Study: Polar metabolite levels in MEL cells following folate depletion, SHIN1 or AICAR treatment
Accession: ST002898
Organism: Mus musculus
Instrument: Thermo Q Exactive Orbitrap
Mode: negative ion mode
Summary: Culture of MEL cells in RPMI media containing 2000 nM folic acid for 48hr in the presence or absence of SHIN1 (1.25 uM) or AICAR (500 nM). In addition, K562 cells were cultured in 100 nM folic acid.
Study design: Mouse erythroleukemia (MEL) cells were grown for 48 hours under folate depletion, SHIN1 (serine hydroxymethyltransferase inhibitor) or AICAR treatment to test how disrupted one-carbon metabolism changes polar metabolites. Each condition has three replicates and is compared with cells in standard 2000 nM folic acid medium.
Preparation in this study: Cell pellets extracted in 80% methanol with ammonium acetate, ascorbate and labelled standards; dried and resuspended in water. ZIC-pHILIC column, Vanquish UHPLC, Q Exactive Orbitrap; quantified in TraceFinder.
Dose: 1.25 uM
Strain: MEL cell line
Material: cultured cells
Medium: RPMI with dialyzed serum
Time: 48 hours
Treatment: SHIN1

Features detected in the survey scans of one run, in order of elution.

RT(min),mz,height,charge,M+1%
9.22,360.057,5.7e4,-,-
9.26,165.019,7.1e5,-,-
9.26,337.041,5.0e5,-,-
9.26,311.062,4.4e5,-,-
9.26,175.016,3.3e5,-,-
9.26,146.059,2.4e5,-,-
9.26,121.029,2.2e5,-,-
9.26,189.004,1.9e5,-,-
9.26,212.020,1.7e5,-,-
9.26,109.041,1.5e5,-,-
9.26,355.051,1.5e5,-,-
9.26,339.057,1.3e5,-,-
9.26,345.027,1.3e5,-,-
9.26,313.077,1.2e5,-,-
9.26,183.018,1.1e5,-,-
9.26,362.072,1.1e5,-,-
9.26,258.025,7.1e4,-,-
9.26,231.098,6.9e4,-,-
9.26,244.046,6.5e4,-,-
9.26,254.015,5.9e4,-,-
9.30,124.007,4.1e5,-,-
9.30,385.062,3.4e5,-,-
9.30,364.052,2.4e5,-,-
9.30,218.067,2.2e5,-,-
9.30,343.076,2.1e5,-,-
9.30,365.036,1.9e5,-,-
9.30,409.099,1.9e5,-,-
9.30,73.569,1.8e5,-,-
9.30,73.568,1.6e5,-,-
9.30,125.035,1.3e5,-,-
9.30,684.087,1.2e5,-,-
9.30,333.027,1.1e5,-,-
9.30,74.994,9.5e4,-,-
9.30,247.093,9.5e4,-,-
9.30,184.025,9.2e4,-,-
9.30,562.036,6.1e4,-,-
9.34,115.023,5.9e5,-,-
9.34,375.037,5.9e5,-,-
9.38,838.138,8.6e5,1,28
9.38,121.041,7.1e5,-,-
